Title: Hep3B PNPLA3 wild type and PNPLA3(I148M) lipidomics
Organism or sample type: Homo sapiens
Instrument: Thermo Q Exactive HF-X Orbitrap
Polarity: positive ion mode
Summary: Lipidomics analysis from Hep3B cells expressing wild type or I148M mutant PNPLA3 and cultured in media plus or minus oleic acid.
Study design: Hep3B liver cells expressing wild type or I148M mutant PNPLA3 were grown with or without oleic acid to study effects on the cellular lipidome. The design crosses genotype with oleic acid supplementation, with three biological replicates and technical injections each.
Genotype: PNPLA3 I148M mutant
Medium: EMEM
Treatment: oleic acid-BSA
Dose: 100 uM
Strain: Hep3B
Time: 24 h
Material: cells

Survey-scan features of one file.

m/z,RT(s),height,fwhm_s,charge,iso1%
707.601,1260,1.9e6,8,-,-
216.196,1260,1.2e6,5,-,-
556.442,1260,1.1e6,13,-,-
1685.555,1261,5.2e6,4,1,113
857.420,1261,2.6e6,4,-,-
872.280,1261,2.5e6,5,-,-
1062.905,1261,2.1e6,5,-,-
989.853,1261,1.5e6,4,-,-
1016.283,1261,1.4e6,4,-,-
702.535,1261,1.3e6,9,-,-
669.625,1261,8.7e5,6,-,-
352.246,1261,6.9e5,5,-,-
849.774,1262,7.5e6,5,-,-
1011.833,1262,7.4e6,5,1,70
274.274,1262,2.3e6,48,-,-
967.880,1262,1.8e6,11,-,-
859.715,1262,1.6e6,4,-,-
537.488,1262,1.5e6,5,-,-
843.741,1263,7.0e6,5,1,53
1027.808,1263,1.9e6,5,-,-
637.624,1263,8.2e5,5,-,-
204.098,1263,8.0e5,6,-,-
723.601,1264,4.0e6,18,1,50
1036.889,1264,3.9e6,5,1,72
1001.793,1264,3.8e6,5,-,-
1943.697,1264,2.2e6,4,1,92
963.839,1264,1.9e6,5,-,-
658.510,1264,1.6e6,7,-,-
700.607,1264,1.3e6,13,-,-
614.483,1264,1.3e6,10,-,-
338.341,1264,1.0e6,5,-,-
994.877,1265,5.9e6,4,1,72
1059.913,1265,4.2e6,3,-,-
1058.910,1265,3.6e6,4,-,-
687.631,1265,2.4e6,17,-,-
963.905,1265,2.0e6,18,-,-
729.658,1265,1.8e6,18,-,-
961.812,1265,1.4e6,5,-,-
246.101,1265,8.2e5,7,-,-
951.777,1265,8.0e6,6,1,43
1893.678,1265,6.7e6,4,1,110
666.601,1265,2.1e6,17,-,-
1867.663,1266,6.0e6,4,1,173
1849.619,1267,7.6e6,4,1,62
922.600,1267,7.5e6,7,-,-
923.589,1267,4.8e6,6,-,-
204.853,1267,3.8e6,4,-,-
232.958,1267,3.2e6,5,-,-
204.847,1268,7.5e6,4,3,41
205.070,1268,5.9e6,4,-,-
204.965,1268,5.2e6,4,-,-
971.880,1268,5.1e6,7,1,87
232.707,1268,4.8e6,5,-,-
232.714,1268,3.9e6,6,-,-
914.825,1268,3.6e6,4,1,66
205.076,1268,3.2e6,4,-,-
913.821,1268,2.8e6,4,-,-
232.965,1268,2.7e6,5,-,-
302.793,1268,2.0e6,13,-,-
202.074,1269,4.3e6,5,-,-
1823.608,1269,3.6e6,4,-,-
201.962,1269,3.1e6,5,-,-
202.068,1270,7.4e6,5,-,-
201.957,1270,5.5e6,5,3,37
202.180,1270,4.6e6,5,-,-
1842.650,1270,2.7e6,8,-,-
912.844,1271,8.0e6,5,-,-
960.858,1271,5.0e6,5,1,70
913.859,1271,4.6e6,5,-,-
226.455,1271,3.2e6,5,-,-
226.461,1271,2.4e6,5,-,-
226.204,1272,3.9e6,6,-,-
226.210,1272,3.3e6,6,-,-
214.351,1273,6.0e6,5,-,-
1770.581,1273,4.1e6,4,-,-
871.248,1274,6.7e6,4,-,-
219.951,1274,2.2e6,4,-,-
219.700,1274,3.4e6,5,-,-
1744.559,1274,3.0e6,4,1,146
219.706,1274,2.6e6,5,-,-
640.603,1274,1.9e6,7,-,-
934.844,1275,5.5e6,5,-,-
899.745,1275,4.4e6,5,-,-
1719.548,1275,4.4e6,4,-,-
1780.634,1275,2.2e6,6,-,-
853.900,1276,4.7e6,4,-,-
1753.617,1276,3.4e6,4,1,79
845.569,1276,3.2e6,4,-,-
1007.885,1276,3.0e6,6,-,-
860.126,1276,2.7e6,5,-,-
846.557,1276,1.9e6,4,-,-
213.453,1276,1.5e6,4,-,-
1501.384,1277,5.7e6,7,1,106
873.730,1277,5.1e6,4,1,54
665.598,1277,4.2e6,55,-,-
981.866,1277,3.7e6,7,-,-
909.830,1277,3.2e6,4,-,-
214.348,1277,2.9e6,4,-,-
1527.400,1277,2.3e6,5,1,147
658.595,1277,2.1e6,5,-,-
213.196,1277,2.0e6,4,-,-
994.878,1278,4.3e6,6,1,64
1912.757,1278,1.6e6,4,-,-
951.776,1278,1.2e6,5,-,-
282.279,1278,1.2e6,16,-,-
1013.849,1279,4.4e6,4,1,54
1860.726,1279,3.0e6,4,-,-
1237.154,1279,2.9e6,3,1,78
671.574,1279,2.0e6,4,-,-
936.807,1279,1.9e6,8,-,-
664.457,1279,1.9e6,18,-,-
243.211,1279,1.8e6,4,-,-
614.587,1279,1.6e6,4,-,-
287.273,1279,1.2e6,4,-,-
215.179,1279,1.1e6,4,-,-
1289.189,1280,7.3e6,6,1,104
968.864,1280,6.2e6,6,1,69
987.834,1280,5.0e6,6,1,61
1341.220,1280,4.6e6,4,1,96
1807.689,1280,2.7e6,4,1,152
702.651,1280,2.2e6,36,-,-
697.589,1280,2.2e6,4,-,-
1003.809,1280,2.0e6,7,1,43
367.336,1280,1.4e6,11,-,-
925.763,1280,1.1e6,5,-,-
639.581,1280,1.1e6,14,-,-
1806.652,1280,1.1e6,9,-,-
540.447,1280,9.4e5,13,-,-
313.143,1280,9.0e5,12,-,-
420.318,1280,8.4e5,12,-,-
285.242,1280,6.5e5,12,-,-
483.408,1280,5.6e5,11,-,-
949.818,1281,5.6e6,5,1,85
916.832,1281,4.5e6,5,1,69
961.818,1281,3.4e6,10,1,71
965.794,1281,1.7e6,4,-,-
680.480,1281,1.3e6,15,-,-
383.367,1281,1.2e6,4,-,-
338.341,1281,1.1e6,28,-,-
702.536,1281,1.1e6,11,-,-
723.510,1281,1.0e6,8,-,-
584.473,1281,9.7e5,14,-,-
645.581,1281,2.5e6,5,1,50
1367.234,1281,2.5e6,7,1,110
1000.892,1281,1.7e6,7,1,70
617.551,1281,1.4e6,6,-,-
1038.912,1281,1.2e6,9,-,-
1883.692,1281,9.6e5,10,1,184
1847.691,1281,9.4e5,4,-,-
1859.692,1281,8.0e5,6,-,-
688.634,1281,5.8e5,11,-,-
383.330,1282,1.9e6,5,-,-
747.663,1282,1.2e6,12,-,-
1059.912,1282,1.2e6,11,-,-
977.794,1282,9.9e5,7,-,-
1831.663,1282,6.6e5,8,1,135
546.285,1282,6.3e5,9,-,-
1329.220,1282,6.2e5,7,-,-
246.243,1282,6.0e5,11,-,-
371.315,1282,5.3e5,8,-,-
890.817,1283,5.5e6,5,1,54
1393.250,1283,1.8e6,4,1,100
700.606,1283,1.6e6,13,-,-
526.431,1283,1.6e6,42,-,-
704.631,1283,1.4e6,17,-,-
234.097,1283,1.0e6,12,-,-
739.575,1283,9.1e5,8,-,-
1857.679,1283,7.8e5,8,-,-
1567.435,1283,6.9e5,9,1,141
927.042,1283,6.4e5,7,-,-
229.708,1283,6.3e5,6,-,-
229.959,1283,6.0e5,4,-,-
229.714,1283,5.4e5,4,-,-
585.476,1283,5.3e5,8,-,-
619.566,1284,6.7e6,6,1,45
723.602,1284,5.9e6,14,1,51
939.778,1284,4.7e6,6,1,55
974.873,1284,4.4e6,5,1,56
862.821,1284,4.2e6,5,1,82
591.534,1284,3.5e6,9,1,41
942.848,1284,2.7e6,6,1,59
729.660,1284,2.5e6,15,-,-
1419.266,1284,2.1e6,4,1,101
1821.670,1284,1.7e6,6,-,-
1619.465,1284,1.3e6,4,1,115
589.555,1284,1.2e6,4,-,-
565.566,1284,1.0e6,13,-,-
1011.838,1284,9.0e5,5,1,66
1065.926,1284,7.7e5,10,-,-
1085.930,1284,7.4e5,5,-,-
746.658,1285,3.7e6,13,-,-
1793.648,1285,2.4e6,5,1,125
864.797,1285,1.6e6,5,1,83
1593.449,1285,1.2e6,6,1,110
1909.710,1285,5.9e5,8,1,158
487.014,1285,5.8e5,9,-,-
1768.634,1286,2.5e6,5,1,68
1039.865,1286,1.7e6,7,1,76
563.539,1286,1.7e6,6,1,44
760.583,1286,1.4e6,13,1,38
223.204,1286,5.5e5,5,-,-
996.895,1287,5.6e6,8,1,68
1060.926,1287,4.8e6,7,1,96
913.762,1287,4.7e6,5,1,58
948.856,1287,3.9e6,5,1,79
836.806,1287,3.2e6,5,1,55
874.784,1287,2.3e6,10,1,73
850.784,1287,2.2e6,12,1,64
848.770,1287,2.0e6,9,1,64
900.685,1287,1.1e6,5,-,-
885.082,1287,1.1e6,4,-,-
824.769,1287,1.1e6,11,-,-
271.151,1287,8.7e5,9,-,-
1086.940,1287,8.1e5,5,-,-
786.600,1287,7.6e5,11,-,-
907.772,1287,7.2e5,9,-,-
928.831,1287,7.2e5,10,-,-
211.133,1287,6.3e5,12,-,-
1055.838,1287,5.4e5,5,-,-
593.550,1288,5.3e6,5,1,37
565.519,1288,2.1e6,9,1,44
1742.619,1288,1.4e6,4,-,-
707.605,1288,1.1e6,12,1,56
726.691,1288,1.1e6,10,-,-
923.851,1288,9.4e5,9,-,-
1079.947,1288,8.4e5,6,1,71
273.185,1288,6.5e5,10,-,-
1356.236,1288,5.6e5,6,-,-
871.773,1289,5.8e6,5,1,64
887.747,1289,1.6e6,5,1,72
381.352,1289,1.1e6,4,-,-
980.864,1290,5.6e6,4,1,73
1291.203,1290,4.0e6,4,1,113
654.619,1290,2.3e6,4,-,-
1022.909,1290,1.6e6,5,-,-
556.442,1290,1.4e6,21,-,-
391.284,1290,9.5e5,12,-,-
1029.825,1290,9.4e5,5,-,-
680.637,1290,8.4e5,8,-,-
1064.923,1290,8.3e5,5,-,-
1381.250,1290,5.7e6,4,1,104
749.622,1290,3.9e6,4,1,42
990.853,1290,1.8e6,4,-,-
1595.460,1290,1.4e6,3,-,-
1014.904,1291,7.4e6,6,1,69
979.809,1291,6.2e6,5,1,78
1924.728,1291,2.1e6,6,1,142
727.638,1291,1.5e6,4,-,-
1950.747,1291,1.1e6,4,-,-
1926.745,1292,5.7e6,4,1,57
959.790,1292,5.0e6,4,-,-
1000.923,1292,3.3e6,6,1,64
999.909,1292,2.7e6,7,-,-
968.637,1292,2.6e6,6,-,-
1905.687,1292,2.5e6,4,-,-
951.246,1292,2.3e6,4,-,-
1691.469,1292,2.1e6,4,-,-
239.966,1292,2.0e6,5,-,-
941.853,1292,1.6e6,5,-,-
239.973,1292,1.4e6,6,-,-
211.188,1292,1.2e6,4,-,-
211.300,1292,1.1e6,4,-,-
950.256,1293,3.3e6,6,-,-
239.715,1293,2.4e6,6,-,-
239.722,1293,1.9e6,5,-,-
302.794,1293,1.1e6,11,-,-
231.093,1293,7.2e5,15,-,-
208.298,1294,1.6e6,4,-,-
208.186,1294,1.4e6,4,-,-
658.509,1294,1.4e6,22,-,-
701.655,1294,1.1e6,11,-,-
701.583,1294,9.8e5,12,-,-
408.368,1294,9.5e5,7,-,-
577.519,1295,7.2e6,10,1,46
1878.684,1295,2.6e6,4,1,126
233.462,1295,1.5e6,6,-,-
233.469,1295,1.2e6,5,-,-
988.888,1296,8.0e6,7,1,67
953.793,1296,5.5e6,7,1,56
770.681,1296,3.9e6,5,1,47
1852.650,1296,2.6e6,5,1,117
933.379,1296,2.1e6,5,-,-
233.211,1296,1.9e6,6,-,-
233.218,1296,1.4e6,6,-,-
205.407,1296,1.3e6,4,-,-
205.296,1296,1.2e6,5,-,-
1044.991,1296,1.2e6,5,-,-
933.325,1296,9.1e5,4,-,-
205.301,1296,9.0e5,5,-,-
687.631,1297,4.1e6,28,1,31
214.346,1297,1.4e6,15,-,-
575.503,1297,1.2e6,6,-,-
707.605,1297,9.4e5,8,-,-
290.269,1297,9.3e5,5,-,-
1827.638,1298,3.3e6,5,1,80
924.593,1298,3.3e6,7,-,-
941.243,1298,3.1e6,6,-,-
967.880,1298,2.2e6,42,-,-
925.585,1298,2.1e6,7,-,-
942.262,1298,2.1e6,8,-,-
600.467,1298,1.1e6,13,-,-
202.517,1298,1.0e6,4,-,-
584.473,1298,9.2e5,7,-,-
1034.911,1298,5.1e6,6,-,-
927.776,1298,5.0e6,6,1,63
914.883,1298,3.6e6,4,-,-
898.922,1298,3.4e6,6,-,-
915.898,1298,2.2e6,4,-,-
899.911,1298,2.2e6,4,-,-
989.848,1298,1.9e6,13,1,86
226.708,1298,1.2e6,5,-,-
852.800,1298,1.2e6,6,-,-
226.714,1298,1.1e6,5,-,-
760.582,1298,9.9e5,7,-,-
537.535,1298,9.4e5,6,-,-
226.958,1298,9.3e5,5,-,-
949.896,1299,2.4e6,5,-,-
1800.617,1299,1.9e6,4,-,-
204.098,1299,9.0e5,9,-,-
874.785,1300,2.7e6,6,-,-
848.771,1300,2.1e6,6,-,-
639.581,1300,1.2e6,6,-,-
438.379,1300,1.1e6,204,-,-
234.097,1300,8.1e5,4,-,-
218.211,1300,7.0e5,6,-,-
681.596,1300,6.8e5,5,-,-
936.857,1301,5.2e6,3,1,68
1745.638,1301,4.9e6,3,-,-
901.762,1301,4.3e6,4,1,60
873.239,1301,2.2e6,4,-,-
968.881,1301,1.2e6,5,-,-
1020.896,1301,1.1e6,6,-,-
551.503,1302,4.4e6,4,-,-
922.871,1302,3.6e6,4,-,-
1540.482,1302,2.7e6,4,-,-
1022.909,1302,2.0e6,4,1,74
1063.943,1302,1.0e6,4,-,-
540.447,1302,9.9e5,10,-,-
1000.912,1302,9.3e5,4,-,-
1028.917,1302,8.8e5,5,-,-
546.285,1302,8.1e5,4,-,-
313.143,1302,7.3e5,5,-,-
758.681,1303,3.8e6,4,1,58
383.367,1303,3.4e6,5,-,-
1338.274,1303,3.2e6,4,-,-
663.608,1303,2.7e6,4,-,-
680.633,1303,2.4e6,4,-,-
664.456,1303,2.1e6,21,-,-
512.416,1303,7.4e5,6,-,-
256.263,1303,6.3e5,4,-,-
1992.975,1304,4.3e6,4,-,-
1331.230,1304,2.9e6,4,1,70
1317.299,1304,2.1e6,4,-,-
1353.295,1304,1.2e6,9,-,-
1309.252,1305,6.5e6,5,1,104
746.657,1305,4.2e6,13,1,26
674.671,1305,4.0e6,5,-,-
1982.912,1305,2.2e6,5,-,-
327.304,1305,2.1e6,6,-,-
680.480,1305,1.8e6,17,-,-
219.872,1305,1.7e6,5,-,-
368.281,1305,1.3e6,7,-,-
273.257,1305,7.8e6,6,1,18
233.226,1305,6.5e6,7,1,20
201.164,1305,5.8e6,5,1,24
313.289,1305,5.1e6,5,1,22
245.226,1305,2.8e6,6,-,-
221.226,1305,2.4e6,6,-,-
219.760,1305,2.0e6,5,-,-
737.696,1305,1.8e6,5,1,63
219.649,1305,1.4e6,5,-,-
231.211,1305,1.4e6,6,-,-
1061.929,1305,1.1e6,8,-,-
1027.911,1305,1.1e6,17,-,-
249.257,1305,1.1e6,6,-,-
229.195,1306,7.0e6,7,1,20
247.242,1306,6.5e6,6,1,23
203.179,1306,5.8e6,6,1,15
219.211,1306,5.0e6,7,1,23
217.195,1306,4.9e6,7,1,26
261.257,1306,3.8e6,7,-,-
214.350,1306,3.2e6,13,-,-
299.273,1306,2.7e6,5,-,-
255.211,1306,2.4e6,6,-,-
285.257,1306,2.3e6,5,-,-
207.211,1306,2.1e6,6,-,-
235.242,1306,2.0e6,6,-,-
205.195,1306,2.0e6,7,-,-
271.242,1306,1.9e6,5,-,-
386.377,1306,1.5e6,5,-,-
302.790,1306,1.2e6,8,-,-
218.872,1306,1.1e6,5,-,-
1006.859,1306,8.6e5,11,-,-
367.286,1307,4.8e6,8,-,-
371.434,1307,4.6e6,7,-,-
651.607,1307,4.1e6,5,1,48
218.978,1307,3.4e6,5,-,-
219.089,1307,2.7e6,5,-,-
218.866,1307,2.3e6,5,3,60
369.307,1307,1.9e6,5,-,-
